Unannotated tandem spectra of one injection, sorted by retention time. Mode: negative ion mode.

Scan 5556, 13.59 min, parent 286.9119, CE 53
MZ | relative abundance
:--- | :---
68.9958 | 999
91.9900 | 76
112.9872 | 132
141.1446 | 32
144.9064 | 31
154.9489 | 78
205.7848 | 29
214.9148 | 280
218.1385 | 30
232.9251 | 71

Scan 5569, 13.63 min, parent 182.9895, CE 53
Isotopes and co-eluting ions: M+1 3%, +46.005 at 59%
MZ | relative abundance
:--- | :---
68.9958 | 999
112.9871 | 291

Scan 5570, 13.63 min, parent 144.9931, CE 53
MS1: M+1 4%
MZ | relative abundance
:--- | :---
78.9660 | 746
80.9963 | 999
96.9773 | 279
98.9727 | 606

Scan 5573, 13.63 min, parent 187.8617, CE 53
MZ | relative abundance
:--- | :---
61.9883 | 999
91.9928 | 143
141.8694 | 478
159.8803 | 400
179.0270 | 103

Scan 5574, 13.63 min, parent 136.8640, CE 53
MZ | relative abundance
:--- | :---
77.8727 | 75
91.9923 | 114
92.9210 | 87
93.0354 | 266
136.8640 | 999

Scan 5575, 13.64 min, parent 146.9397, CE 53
MZ | relative abundance
:--- | :---
61.9883 | 999

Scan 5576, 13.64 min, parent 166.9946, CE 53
MZ | relative abundance
:--- | :---
68.9958 | 999
69.0096 | 332
86.0176 | 130
91.9909 | 246

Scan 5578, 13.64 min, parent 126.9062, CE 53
MZ | relative abundance
:--- | :---
50.9948 | 56
61.9597 | 48
81.9533 | 50
82.9466 | 999
126.9067 | 622

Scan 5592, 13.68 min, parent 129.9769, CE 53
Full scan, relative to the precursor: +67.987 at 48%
MZ | relative abundance
:--- | :---
61.9883 | 999
66.0716 | 18
91.9890 | 30
91.9940 | 23

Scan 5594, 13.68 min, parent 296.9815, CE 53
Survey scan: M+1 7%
MZ | relative abundance
:--- | :---
61.9886 | 26
68.9959 | 999
111.8983 | 28
112.9870 | 148
214.9147 | 177
232.9234 | 33

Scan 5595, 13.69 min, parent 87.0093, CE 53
MZ | relative abundance
:--- | :---
53.8901 | 251
55.9256 | 278
57.1143 | 239
57.4830 | 251
71.1148 | 289
78.1932 | 287
87.0097 | 999

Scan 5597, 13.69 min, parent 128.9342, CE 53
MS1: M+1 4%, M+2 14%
MZ | relative abundance
:--- | :---
63.8376 | 87
67.5068 | 97
84.7797 | 110
84.9438 | 999
124.7782 | 96

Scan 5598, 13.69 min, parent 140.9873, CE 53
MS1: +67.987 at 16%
MZ | relative abundance
:--- | :---
50.9280 | 161
63.0544 | 178
68.9958 | 999
74.9240 | 179
97.9254 | 194

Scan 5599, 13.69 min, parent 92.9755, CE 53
MZ | relative abundance
:--- | :---
50.1853 | 631
65.0147 | 999

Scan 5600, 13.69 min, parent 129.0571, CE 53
MZ | relative abundance
:--- | :---
51.0212 | 98
61.9884 | 277
68.0529 | 118
84.9437 | 999

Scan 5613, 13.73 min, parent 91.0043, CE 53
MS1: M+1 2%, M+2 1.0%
MZ | relative abundance
:--- | :---
60.1146 | 837
63.1577 | 968
72.7036 | 855
74.2299 | 893
83.8094 | 999

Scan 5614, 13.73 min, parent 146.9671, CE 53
MZ | relative abundance
:--- | :---
61.9883 | 999

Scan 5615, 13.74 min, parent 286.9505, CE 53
MZ | relative abundance
:--- | :---
68.9958 | 999
71.0578 | 25
91.9897 | 60
112.9870 | 119
154.9491 | 76
207.8448 | 30
214.9151 | 298
232.9247 | 66

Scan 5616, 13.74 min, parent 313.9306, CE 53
MZ | relative abundance
:--- | :---
61.9883 | 999
84.9781 | 20
184.9724 | 23
256.1821 | 24

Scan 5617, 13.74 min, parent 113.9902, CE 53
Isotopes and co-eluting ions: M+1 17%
MZ | relative abundance
:--- | :---
68.9957 | 999
69.9992 | 746
81.5768 | 101
81.9209 | 109
83.7767 | 121

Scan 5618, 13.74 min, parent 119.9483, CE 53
MZ | relative abundance
:--- | :---
59.9391 | 47
60.2014 | 52
61.9883 | 999
75.7247 | 62
93.3572 | 57

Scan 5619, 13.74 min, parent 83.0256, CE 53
MZ | relative abundance
:--- | :---
51.4369 | 52
51.4537 | 50
52.5487 | 61
55.0361 | 56
63.1798 | 60
72.2522 | 77
72.2640 | 63
74.3818 | 61
83.0255 | 999

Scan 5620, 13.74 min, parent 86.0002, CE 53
MZ | relative abundance
:--- | :---
62.0856 | 208
63.2948 | 182
68.5348 | 241
79.8486 | 225
80.4115 | 190
81.9782 | 189
86.0003 | 999

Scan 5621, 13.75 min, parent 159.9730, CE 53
MZ | relative abundance
:--- | :---
52.3087 | 25
57.5575 | 24
61.9883 | 999
63.9202 | 30
70.3914 | 30
75.2505 | 27
98.9363 | 32
109.3141 | 35
130.6688 | 31

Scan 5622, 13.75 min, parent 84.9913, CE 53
MZ | relative abundance
:--- | :---
84.9913 | 999

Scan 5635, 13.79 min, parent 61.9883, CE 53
MZ | relative abundance
:--- | :---
61.9884 | 999

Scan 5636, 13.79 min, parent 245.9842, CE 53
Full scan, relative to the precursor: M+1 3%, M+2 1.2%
MZ | relative abundance
:--- | :---
61.9884 | 999
68.9959 | 12

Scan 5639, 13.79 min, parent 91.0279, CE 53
MZ | relative abundance
:--- | :---
50.7385 | 866
55.2849 | 743
55.3123 | 875
56.9525 | 870
58.5711 | 999
69.0786 | 949

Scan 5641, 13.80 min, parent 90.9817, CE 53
MZ | relative abundance
:--- | :---
52.4210 | 965
54.0214 | 842
54.0269 | 745
54.2044 | 829
57.1822 | 759
65.3316 | 932
70.0666 | 753
72.7848 | 998
85.2470 | 999

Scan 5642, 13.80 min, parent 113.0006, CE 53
MZ | relative abundance
:--- | :---
68.9959 | 999

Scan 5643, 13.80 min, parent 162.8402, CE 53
MZ | relative abundance
:--- | :---
61.9886 | 978
91.9904 | 471
96.9616 | 442
118.9940 | 999
140.8577 | 371
162.8407 | 949

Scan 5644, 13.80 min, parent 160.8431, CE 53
MZ | relative abundance
:--- | :---
55.3742 | 388
61.9884 | 698
149.9704 | 480
160.8437 | 999

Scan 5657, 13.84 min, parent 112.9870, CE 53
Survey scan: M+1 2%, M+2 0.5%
MZ | relative abundance
:--- | :---
68.9959 | 999
112.9871 | 39

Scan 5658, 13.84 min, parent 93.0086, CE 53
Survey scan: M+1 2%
MZ | relative abundance
:--- | :---
65.0145 | 609
83.0473 | 443
93.0102 | 999

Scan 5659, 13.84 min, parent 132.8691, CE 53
MZ | relative abundance
:--- | :---
57.9405 | 24
60.8852 | 24
68.9959 | 590
72.9934 | 26
81.8978 | 24
91.9895 | 40
105.1109 | 29
112.9874 | 90
132.8693 | 999

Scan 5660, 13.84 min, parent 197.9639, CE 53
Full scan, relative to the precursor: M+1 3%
MZ | relative abundance
:--- | :---
61.9883 | 999
68.9958 | 297
80.8684 | 27
91.9894 | 54
91.9947 | 37
103.9779 | 85
121.8666 | 32
133.9982 | 28

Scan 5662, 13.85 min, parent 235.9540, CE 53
MZ | relative abundance
:--- | :---
61.9883 | 999
100.1067 | 32
145.8102 | 31
146.8850 | 31
182.1336 | 33

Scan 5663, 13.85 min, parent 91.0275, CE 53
MZ | relative abundance
:--- | :---
56.3578 | 856
57.7390 | 999
64.3663 | 759
67.7989 | 959
85.5752 | 949

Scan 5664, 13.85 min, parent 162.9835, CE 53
MZ | relative abundance
:--- | :---
61.9884 | 969
84.0068 | 395
91.1024 | 337
91.9890 | 408
91.9937 | 532
96.1166 | 362
118.9939 | 999

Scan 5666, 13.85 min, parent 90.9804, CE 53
MZ | relative abundance
:--- | :---
60.4330 | 910
68.7929 | 842
72.0006 | 950
77.6544 | 899
77.6593 | 999

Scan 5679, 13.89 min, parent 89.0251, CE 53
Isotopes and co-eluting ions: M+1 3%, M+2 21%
MZ | relative abundance
:--- | :---
51.1771 | 36
59.0136 | 58
60.2091 | 37
89.0251 | 999

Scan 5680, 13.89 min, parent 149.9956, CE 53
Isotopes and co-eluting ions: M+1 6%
MZ | relative abundance
:--- | :---
51.8992 | 484
57.0743 | 488
91.9893 | 943
91.9940 | 613
96.8805 | 609
101.9264 | 581
106.0060 | 999
149.9964 | 781

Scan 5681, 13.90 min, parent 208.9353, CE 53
MZ | relative abundance
:--- | :---
61.0248 | 228
68.9958 | 999
154.9493 | 738
172.1058 | 420

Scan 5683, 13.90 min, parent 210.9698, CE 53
MZ | relative abundance
:--- | :---
58.0571 | 54
68.9958 | 999
91.9918 | 95
112.9872 | 73

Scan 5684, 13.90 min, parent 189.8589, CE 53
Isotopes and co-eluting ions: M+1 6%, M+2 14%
MZ | relative abundance
:--- | :---
59.8911 | 77
61.9884 | 999
91.9894 | 161
143.8665 | 225
149.0648 | 94
161.8775 | 206

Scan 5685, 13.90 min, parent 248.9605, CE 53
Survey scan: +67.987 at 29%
MZ | relative abundance
:--- | :---
53.9307 | 369
91.9901 | 999
118.1291 | 440
188.8376 | 441

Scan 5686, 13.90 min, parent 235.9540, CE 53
MZ | relative abundance
:--- | :---
58.9166 | 45
61.9883 | 999
91.9887 | 69
228.8466 | 49

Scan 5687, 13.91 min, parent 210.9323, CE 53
MZ | relative abundance
:--- | :---
68.9958 | 999
78.9496 | 55
91.9915 | 99
112.9870 | 82
145.9945 | 58

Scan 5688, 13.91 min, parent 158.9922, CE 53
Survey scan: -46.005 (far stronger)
MZ | relative abundance
:--- | :---
51.3693 | 182
55.7566 | 194
60.3765 | 203
66.6192 | 255
68.9959 | 999
77.5847 | 198
86.6377 | 218
91.9906 | 317
92.5709 | 222
123.9139 | 225

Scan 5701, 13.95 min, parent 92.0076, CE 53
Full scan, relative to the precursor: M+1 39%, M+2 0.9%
MZ | relative abundance
:--- | :---
65.4893 | 999
70.8839 | 780
80.4239 | 853
87.8588 | 858

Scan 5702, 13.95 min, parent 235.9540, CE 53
MZ | relative abundance
:--- | :---
61.9883 | 999

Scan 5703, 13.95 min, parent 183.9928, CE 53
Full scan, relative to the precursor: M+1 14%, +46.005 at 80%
MZ | relative abundance
:--- | :---
52.9668 | 23
68.9958 | 999
69.9993 | 490
81.9212 | 27
91.9919 | 34
96.0331 | 29
112.9868 | 90
113.9902 | 184
127.8569 | 24
137.9063 | 43

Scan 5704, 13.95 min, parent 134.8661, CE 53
MZ | relative abundance
:--- | :---
79.1128 | 25
85.8653 | 26
89.0254 | 32
134.8669 | 999

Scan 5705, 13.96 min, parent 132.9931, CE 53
MZ | relative abundance
:--- | :---
68.9958 | 999
103.0003 | 52
105.0526 | 54
106.0720 | 50
112.9870 | 106
129.1381 | 52

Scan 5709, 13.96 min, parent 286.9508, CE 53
MZ | relative abundance
:--- | :---
68.9958 | 999
95.0468 | 164
103.1258 | 154
214.9151 | 557

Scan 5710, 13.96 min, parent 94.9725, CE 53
MZ | relative abundance
:--- | :---
53.9770 | 999
69.1989 | 976
84.1541 | 945

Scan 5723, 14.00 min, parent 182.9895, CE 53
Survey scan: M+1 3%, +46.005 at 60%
MZ | relative abundance
:--- | :---
68.9959 | 999
112.9872 | 289

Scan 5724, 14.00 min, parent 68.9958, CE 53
MZ | relative abundance
:--- | :---
58.7586 | 959
60.0059 | 999
63.0499 | 976

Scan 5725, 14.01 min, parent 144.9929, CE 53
MZ | relative abundance
:--- | :---
78.9660 | 906
80.9961 | 999
91.9894 | 197
96.9776 | 194
98.9730 | 654

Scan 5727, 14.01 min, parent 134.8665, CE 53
MZ | relative abundance
:--- | :---
52.9581 | 20
65.9310 | 22
91.9888 | 34
96.0168 | 24
134.8669 | 999

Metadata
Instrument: Thermo Q Exactive Orbitrap
Run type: blank
Title: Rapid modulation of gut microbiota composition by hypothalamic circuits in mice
